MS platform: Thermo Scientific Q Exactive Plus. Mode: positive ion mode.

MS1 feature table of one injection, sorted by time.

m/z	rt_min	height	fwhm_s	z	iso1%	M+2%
621.3957	14.16	5.9e5	3	-	-	-
571.4237	14.16	5.6e5	6	-	-	-
482.3674	14.17	3.7e6	5	1	30	-
441.3285	14.17	2.6e6	3	2	49	-
526.3936	14.17	2.3e6	8	-	-	-
614.4458	14.17	1.4e6	5	-	-	-
443.2967	14.17	1.3e6	5	1	28	-
487.3226	14.17	7.9e5	4	-	-	-
586.4146	14.17	5.8e5	6	1	18	-
628.4973	14.17	5.5e5	3	-	-	-
686.5030	14.19	4.1e6	3	1	37	-
744.5082	14.19	1.3e6	6	1	34	-
667.4777	14.19	7.1e5	8	2	79	-
336.2736	14.19	6.6e5	6	-	-	-
564.4022	14.19	6.2e5	8	2	70	-
570.4195	14.20	2.2e6	6	-	-	-
820.5965	14.20	1.4e6	3	1	37	-
584.4717	14.20	1.2e6	3	-	-	-
461.2495	14.20	1.0e6	2	-	-	-
816.5644	14.20	8.9e5	6	1	45	-
577.3697	14.20	7.8e5	3	-	-	-
419.3155	14.20	7.2e5	6	-	-	-
690.4397	14.20	6.4e5	3	-	-	-
646.4141	14.21	8.9e5	5	-	-	-
129.9872	14.21	6.3e5	19	-	-	-
776.5707	14.23	2.7e6	4	1	42	-
540.4450	14.23	2.7e6	3	1	24	-
445.3257	14.23	8.3e5	9	2	46	-
533.3434	14.23	7.8e5	3	-	-	-
513.3666	14.23	7.0e5	5	-	-	-
453.8386	14.24	2.8e6	8	2	48	-
906.6695	14.24	2.5e6	8	1	47	18
464.8297	14.24	1.8e6	8	2	51	-
623.4516	14.24	1.2e6	7	2	51	-
602.3875	14.24	1.1e6	3	-	-	-
645.4646	14.24	1.0e6	8	2	50	-
603.4085	14.24	1.0e6	2	1	33	-
737.5001	14.24	8.7e5	3	-	-	-
527.3960	14.24	8.6e5	4	-	-	-
142.1588	14.24	6.1e5	101	-	-	-
652.4536	14.24	4.7e5	5	2	70	-
496.4191	14.25	4.0e6	3	1	30	-
111.0199	14.25	3.4e6	6	-	-	-
280.2629	14.25	2.7e6	3	-	-	-
85.1000	14.25	1.1e6	7	-	-	-
471.3277	14.25	8.3e5	4	-	-	-
489.3170	14.25	5.1e5	3	-	-	-
526.3130	14.27	1.2e6	5	1	22	-
459.3823	14.27	1.1e6	3	-	-	-
466.3277	14.27	1.1e6	5	1	26	-
693.4736	14.27	1.0e6	3	-	-	-
558.3626	14.27	9.0e5	3	-	-	-
482.3986	14.27	8.4e5	3	-	-	-
318.6941	14.27	5.8e5	4	-	-	-
85.1015	14.27	5.7e5	6	-	-	-
649.4479	14.28	1.7e6	5	1	39	-
788.5343	14.28	1.6e6	5	1	44	-
559.3806	14.28	1.4e6	4	1	33	-
601.4384	14.28	1.3e6	6	2	70	-
832.5967	14.28	9.6e5	6	1	50	-
834.6122	14.28	8.2e5	5	1	51	-
536.3876	14.28	5.9e5	4	-	-	-
452.3933	14.29	3.6e6	4	1	25	-
482.3675	14.29	2.5e6	4	1	27	-
514.3757	14.29	1.4e6	3	2	49	-
904.6543	14.29	5.8e5	8	1	71	-
461.3442	14.31	2.2e6	9	2	48	-
515.3545	14.31	2.1e6	3	-	-	-
605.4221	14.31	2.1e6	3	1	33	11
579.4253	14.31	1.3e6	9	2	83	-
408.3677	14.31	1.1e6	4	1	25	-
514.3363	14.31	8.4e5	3	-	-	-
452.8310	14.31	6.8e5	6	2	65	-
463.8223	14.31	6.5e5	8	2	53	-
263.2366	14.31	5.1e5	3	-	-	-
561.3962	14.32	3.3e6	4	1	31	-
492.3625	14.32	2.1e6	4	2	58	-
790.5865	14.32	1.4e6	5	1	51	-
355.2838	14.32	1.2e6	3	-	-	-
228.2320	14.32	1.2e6	3	-	-	-
539.4143	14.32	7.9e5	4	-	-	-
614.4461	14.32	5.9e5	5	-	-	-
438.3418	14.33	1.8e6	3	1	20	-
734.4665	14.33	5.3e5	3	-	-	-
495.3880	14.34	1.8e6	3	1	26	-
570.4201	14.34	1.2e6	4	-	-	-
128.1431	14.34	6.3e5	100	-	-	-
540.4447	14.34	5.8e5	3	-	-	-
564.4022	14.34	5.6e5	5	1	30	-
333.1505	14.34	5.5e5	3	-	-	-
472.8274	14.34	5.4e5	4	-	-	-
470.3494	14.36	3.9e6	4	2	54	-
746.5604	14.36	3.4e6	5	1	35	12
451.3619	14.36	3.3e6	3	1	28	-
341.2657	14.36	2.0e6	7	1	22	-
496.4191	14.36	1.3e6	3	-	-	-
557.4126	14.36	1.3e6	8	2	67	-
498.3623	14.36	1.1e6	16	2	58	-
470.3104	14.36	8.7e5	2	-	-	-
427.3020	14.37	3.5e6	3	1	24	-
526.3935	14.37	1.6e6	4	-	-	-
535.3987	14.37	1.4e6	9	2	60	-
450.3778	14.37	6.5e5	2	-	-	-
542.3885	14.37	6.3e5	6	2	46	-
702.5345	14.38	3.9e6	6	1	39	10
876.6233	14.38	1.7e6	8	1	49	-
878.6367	14.38	1.1e6	4	1	37	-
450.8142	14.38	7.1e5	3	2	36	-
439.8234	14.38	5.2e5	4	2	56	-
646.4143	14.40	9.4e5	3	1	49	-
520.3755	14.40	5.3e5	8	2	60	-
438.8154	14.40	4.8e5	7	2	46	-
482.3679	14.41	2.1e6	3	1	24	-
834.6129	14.41	1.9e6	4	1	47	14
426.3236	14.41	1.6e6	3	2	54	-
428.8015	14.41	9.5e5	3	-	-	-
383.2762	14.41	8.7e5	4	-	-	-
417.8104	14.41	6.5e5	6	-	-	-
378.3209	14.42	4.2e6	4	1	21	-
591.3167	14.42	1.9e6	6	1	39	7
602.3888	14.42	1.2e6	3	1	45	-
790.5873	14.44	4.3e6	3	1	44	11
447.3293	14.44	5.1e5	4	2	58	-
398.2321	14.45	4.2e6	4	1	24	-
438.3420	14.45	1.5e6	6	1	23	-
513.3862	14.45	1.2e6	10	2	48	-
297.2398	14.45	5.8e5	4	-	-	-
558.3627	14.46	1.0e6	3	1	34	-
613.2989	14.46	8.3e5	6	1	34	-
334.2948	14.46	8.2e5	3	-	-	-
420.2140	14.46	6.9e5	3	1	31	-
275.2579	14.46	6.2e5	4	-	-	-
656.4930	14.48	7.2e5	4	-	-	-
751.5165	14.48	6.6e5	4	-	-	-
707.4899	14.49	1.9e6	3	1	37	-
452.3574	14.49	9.9e5	5	1	25	-
788.5707	14.49	4.9e5	3	-	-	-
540.4094	14.50	1.3e6	5	1	29	-
589.3010	14.50	6.2e5	4	1	41	-
612.4670	14.52	1.6e6	3	1	37	-
514.3364	14.52	1.3e6	3	1	28	-
744.5454	14.52	8.2e5	3	1	41	-
470.3499	14.52	7.8e5	4	2	44	-
519.2919	14.52	7.0e5	3	-	-	-
674.4860	14.52	5.6e5	8	2	88	-
571.4110	14.52	4.9e5	7	2	66	-
326.3049	14.53	3.2e6	3	1	20	-
663.4641	14.53	1.9e6	3	1	40	-
496.3834	14.53	1.1e6	10	-	-	-
846.5767	14.53	7.7e5	5	1	46	-
394.3157	14.53	6.7e5	6	1	23	-
700.5192	14.54	1.2e6	4	1	37	-
448.3369	14.54	8.1e5	3	2	45	-
628.4619	14.54	7.9e5	4	1	30	-
311.1637	14.54	5.1e5	3	-	-	-
144.9819	14.56	2.8e6	10	-	-	-
619.4380	14.56	2.4e6	3	1	34	-
568.4410	14.56	2.2e6	4	1	29	-
482.8598	14.56	2.0e6	8	2	48	-
493.8507	14.56	1.9e6	9	2	46	-
597.4564	14.56	5.1e5	3	-	-	-
531.2729	14.57	3.0e6	3	1	38	-
576.3308	14.57	9.9e5	3	1	37	-
553.2546	14.57	7.5e5	3	-	-	-
652.4728	14.57	6.7e5	10	2	71	-
350.2896	14.57	6.2e5	4	-	-	-
575.4117	14.58	3.4e6	4	1	35	6
656.4929	14.58	2.3e6	3	1	38	-
584.4356	14.58	1.1e6	3	1	35	-
553.4297	14.58	9.1e5	4	1	28	-
452.3573	14.58	7.8e5	3	-	-	-
964.7120	14.58	7.1e5	10	-	-	-
630.4593	14.60	7.6e5	9	2	68	-
790.5868	14.60	6.7e5	4	1	45	-
612.4667	14.61	4.1e6	3	1	36	-
746.5605	14.61	1.2e6	4	1	44	-
492.8430	14.61	6.8e5	9	2	49	-
490.3651	14.62	2.9e6	9	2	50	-
540.4091	14.62	1.2e6	3	1	33	-
509.4034	14.62	1.1e6	4	1	36	-
554.4614	14.62	6.6e5	4	1	32	-
702.5348	14.64	2.4e6	3	1	45	12
256.2631	14.64	1.4e6	3	-	-	-
481.8521	14.64	5.1e5	9	2	63	-
455.3444	14.64	5.1e5	6	2	56	-
593.4225	14.64	4.9e5	6	2	46	-
658.5086	14.65	4.2e6	4	1	35	8
465.3779	14.65	2.4e6	3	1	28	-
527.3834	14.65	1.5e6	10	2	64	-
510.4353	14.65	1.3e6	3	1	28	-
608.4464	14.65	9.6e5	9	2	67	-
496.3832	14.66	1.8e6	3	1	26	-
586.4332	14.66	1.1e6	8	2	63	-
615.4859	14.68	2.5e6	4	1	23	-
421.3517	14.68	2.2e6	4	1	23	4
934.6652	14.68	1.1e6	8	1	53	18
529.3704	14.68	8.6e5	3	-	-	-
619.4382	14.68	6.4e5	4	-	-	-
521.3832	14.68	5.0e5	4	2	60	-
526.3768	14.68	4.8e5	11	2	65	-
476.3498	14.69	2.6e6	8	2	50	-
564.4202	14.69	1.0e6	10	2	63	-
466.4094	14.69	9.1e5	4	1	31	-
478.8275	14.69	6.2e5	8	2	56	-
467.8366	14.69	6.0e5	7	2	49	-
549.3961	14.69	4.7e5	7	-	-	-
485.3440	14.70	1.1e6	4	1	31	-
499.3706	14.70	7.6e5	3	2	54	-
144.9819	14.72	2.5e6	7	-	-	-
452.3574	14.72	9.5e5	3	1	22	-
626.4254	14.72	5.8e5	3	1	29	-
282.1360	14.72	5.7e5	4	2	41	-
399.3075	14.73	1.6e6	4	1	24	-
377.3256	14.73	1.5e6	4	1	27	-
477.3569	14.73	1.2e6	4	2	49	-
475.3420	14.73	7.2e5	6	2	53	-
540.4094	14.73	5.4e5	3	1	22	-
436.3626	14.74	3.9e6	4	1	24	-
441.3180	14.74	1.0e6	4	1	23	-
455.3446	14.76	1.2e6	3	2	51	-
496.3835	14.76	6.4e5	4	1	32	-
282.2790	14.78	7.9e5	3	-	-	-
848.6291	14.78	5.5e5	4	1	45	-
392.3366	14.79	7.6e5	4	1	22	-
542.4069	14.79	7.6e5	11	2	62	-
452.3576	14.79	5.2e5	3	1	22	-
804.6030	14.82	7.2e5	4	1	46	12
333.2996	14.84	1.2e6	4	1	20	-
350.3262	14.84	9.2e5	5	1	19	-
316.2843	14.86	2.0e6	3	1	18	-
760.5767	14.86	1.4e6	4	1	41	11
355.2814	14.86	5.0e5	4	1	21	-
716.5504	14.87	2.9e6	4	1	41	10
698.4976	14.87	7.5e5	8	1	52	10
498.3628	14.87	5.0e5	8	2	58	-
522.8714	14.90	1.2e6	8	2	52	-
144.9819	14.91	2.2e6	21	-	-	-
297.2785	14.92	6.9e5	3	1	19	-
336.2892	14.94	3.4e6	3	1	21	-
519.3862	14.94	2.3e6	9	2	59	-
511.8808	14.94	8.8e5	10	2	57	-
633.4536	14.94	6.0e5	3	1	37	-
659.4803	14.94	5.6e5	10	2	65	-
670.5086	14.94	5.5e5	3	1	38	-
556.4045	14.95	1.2e6	11	2	64	-
626.4825	14.96	4.9e5	5	1	35	-
589.4275	14.97	7.1e5	5	1	37	6
129.9873	14.97	4.7e5	18	-	-	-
504.3627	15.00	1.2e6	6	2	58	-
582.4563	15.00	1.1e6	3	1	33	-
545.4011	15.01	1.4e6	4	1	32	6
556.5291	15.01	8.1e5	13	1	41	-
615.4542	15.01	7.0e5	10	2	75	-
507.8483	15.01	6.5e5	9	2	58	-
637.4673	15.01	5.8e5	9	2	78	-
538.4302	15.03	1.2e6	4	1	33	-
501.3752	15.04	1.7e6	4	1	30	5
146.9801	15.05	9.1e5	21	-	-	-
593.2748	15.05	5.7e5	4	1	40	-
494.4043	15.07	1.0e6	5	1	29	-
593.4412	15.09	6.7e5	9	2	66	-
457.3495	15.10	1.3e6	4	1	26	5
450.3785	15.11	5.1e5	3	1	29	-
571.4280	15.17	6.1e5	8	2	61	-
308.2945	15.17	5.4e5	3	1	20	-
512.5028	15.20	2.8e6	6	1	35	6
384.3466	15.23	1.6e6	4	1	27	3
406.3285	15.23	1.4e6	4	1	24	3
408.3678	15.23	8.2e5	5	1	24	-
338.3412	15.23	6.3e5	4	1	24	-
548.4071	15.27	1.3e6	5	2	61	-
533.3837	15.27	7.3e5	5	2	62	-
549.4145	15.29	3.4e6	7	2	56	-
534.3913	15.29	2.1e6	7	2	57	-
585.4254	15.29	6.1e5	7	2	66	-
686.5401	15.29	7.5e5	4	1	39	9
642.5140	15.32	1.1e6	4	1	38	9
144.9819	15.34	8.0e5	5	-	-	-
598.4875	15.36	1.5e6	3	1	34	8
554.4620	15.40	1.3e6	5	1	32	6
144.9820	15.43	5.8e5	9	-	-	-
510.4357	15.46	9.9e5	4	1	29	6
563.4126	15.65	8.3e5	6	2	63	-
284.2945	15.70	8.0e5	3	1	19	2
578.4359	15.72	1.2e6	11	2	63	-
607.4569	16.12	6.5e5	10	2	69	-
636.4782	16.56	5.3e5	13	2	73	-
144.9820	16.91	4.9e5	6	-	-	-
124.0868	17.10	7.3e5	2	-	-	-
144.9820	17.39	6.4e5	9	-	-	-
144.9820	17.58	8.0e5	6	-	-	-
144.9820	17.73	7.4e5	9	-	-	-
144.9819	18.01	3.1e6	4	-	-	-
123.0802	18.01	1.0e6	6	1	8	-
122.0962	18.03	2.3e6	5	1	8	-
124.0868	18.03	5.2e5	3	-	-	-
107.9667	18.04	1.1e6	2	-	-	-
540.5340	18.04	5.7e5	8	1	40	-
90.9765	18.05	2.4e6	2	-	-	-
129.9874	18.05	1.3e6	5	-	-	-
104.0704	18.05	6.2e5	3	-	-	-
87.0440	18.05	5.1e5	3	-	-	-
142.1589	18.06	4.2e6	5	1	10	-
90.0912	18.06	1.4e6	3	-	-	-
128.1068	18.06	1.4e6	6	-	-	-
80.9480	18.06	1.2e6	2	-	-	-
265.9622	18.06	1.2e6	3	-	-	-
194.1173	18.06	1.1e6	3	-	-	-
104.1068	18.06	6.5e5	4	-	-	-
138.0911	18.06	6.2e5	3	-	-	-
103.9553	18.06	5.1e5	4	-	-	-
156.1382	18.06	4.8e5	4	-	-	-
186.9806	18.07	2.8e6	5	-	-	-
224.1278	18.07	2.4e6	3	1	10	-
140.9954	18.07	1.1e6	6	-	-	-
274.2736	18.07	9.5e5	3	-	-	-
304.8939	18.07	5.7e5	2	-	-	-
141.9583	18.09	3.5e6	8	-	-	-
207.0171	18.09	2.6e6	5	1	7	39
90.5066	18.09	2.3e6	2	-	-	-
205.0168	18.09	2.2e6	7	-	-	-
223.9879	18.09	2.0e6	12	-	-	-
138.9950	18.09	1.9e6	5	-	-	-
181.9879	18.09	1.1e6	5	-	-	-
101.5085	18.09	6.7e5	6	-	-	-
140.9613	18.09	5.6e5	5	-	-	-
155.9932	18.09	4.8e5	10	-	-	-
181.0141	18.09	4.7e5	5	-	-	-
89.5064	18.10	4.1e6	7	-	-	-
98.0133	18.10	4.1e6	5	-	-	-
109.5213	18.10	3.4e6	5	-	-	-
108.5172	18.10	2.9e6	7	-	-	-
163.9902	18.10	2.5e6	4	-	-	-
110.5214	18.10	2.2e6	7	-	-	-
111.5216	18.10	2.1e6	5	-	-	-
97.5141	18.10	1.8e6	4	-	-	-
120.0252	18.10	1.8e6	4	-	-	-
99.0134	18.10	1.8e6	10	-	-	-
165.9907	18.10	1.5e6	4	-	-	-
112.9664	18.10	1.4e6	6	-	-	-
97.9685	18.10	1.3e6	6	-	-	-
109.5150	18.10	1.0e6	8	-	-	-
117.9592	18.10	1.0e6	8	-	-	-
98.9610	18.10	1.0e6	5	-	-	-
91.5043	18.10	9.7e5	5	-	-	-
153.9930	18.10	9.4e5	5	-	-	-
131.5332	18.10	8.2e5	5	-	-	-
90.5256	18.10	8.0e5	5	-	-	-
112.5193	18.10	7.8e5	5	-	-	-
89.0081	18.10	7.2e5	5	-	-	-
167.9861	18.10	5.6e5	4	-	-	-
130.5213	18.10	5.6e5	11	-	-	-
121.0229	18.10	5.5e5	6	-	-	-
143.9806	18.10	5.4e5	6	-	-	-
111.5188	18.10	5.4e5	7	-	-	-
107.5170	18.10	5.2e5	10	-	-	-
152.9945	18.10	5.1e5	10	-	-	-
92.0366	18.11	2.7e6	7	1	6	19
172.9560	18.11	1.2e6	5	-	-	-
174.9564	18.11	4.9e5	4	-	-	-
84.0807	18.13	2.1e6	20	1	7	-
156.9903	18.13	1.9e6	7	1	5	36
109.0221	18.13	1.6e6	7	1	8	8
99.0119	18.13	5.5e5	9	-	-	-
137.9871	18.14	5.1e5	17	-	-	-
111.9680	18.15	6.6e5	13	-	-	-
200.9951	18.19	5.9e5	32	-	-	-
131.9738	18.20	6.8e5	21	-	-	-
158.0025	18.24	4.7e5	29	-	-	-
199.9873	18.31	6.8e5	47	-	-	-
158.9609	18.42	2.0e6	28	-	-	-
114.0910	18.46	3.5e6	27	-	-	-
149.0229	18.48	8.9e5	31	-	-	-
88.0755	18.57	9.0e5	22	-	-	-
100.0753	18.59	8.3e5	25	-	-	-
113.9633	18.62	2.1e6	2	-	-	-
118.0858	18.65	2.4e6	5	-	-	-
114.0910	18.71	2.7e6	23	-	-	-
158.9609	18.71	2.0e6	19	1	3	-
113.9633	18.71	1.9e6	23	-	-	-
145.0491	18.86	1.1e6	100	-	-	-
118.0859	18.90	2.6e6	23	-	-	-
158.9610	18.94	1.7e6	8	-	-	-
88.0755	19.03	1.4e6	27	-	-	-
88.0755	19.10	1.4e6	4	-	-	-
113.9633	19.11	1.3e6	32	-	-	-
114.0910	19.14	2.2e6	49	-	-	-
149.0229	19.14	8.8e5	39	-	-	-
158.9609	19.18	1.6e6	23	-	-	-
88.0755	19.34	1.5e6	14	-	-	-
118.0859	19.37	2.6e6	38	-	-	-
88.0755	19.40	1.6e6	3	-	-	-
100.0754	19.46	9.1e5	76	-	-	-
88.0755	19.52	1.6e6	11	-	-	-
88.0755	19.67	1.6e6	6	-	-	-
113.9634	19.67	1.3e6	6	-	-	-
158.9609	19.73	1.2e6	11	-	-	-
118.0858	19.75	2.6e6	11	-	-	-
88.0755	19.85	1.8e6	11	-	-	-
113.9633	19.85	1.4e6	11	-	-	-
88.0755	19.95	1.7e6	7	-	-	-
118.0859	19.98	2.5e6	7	-	-	-
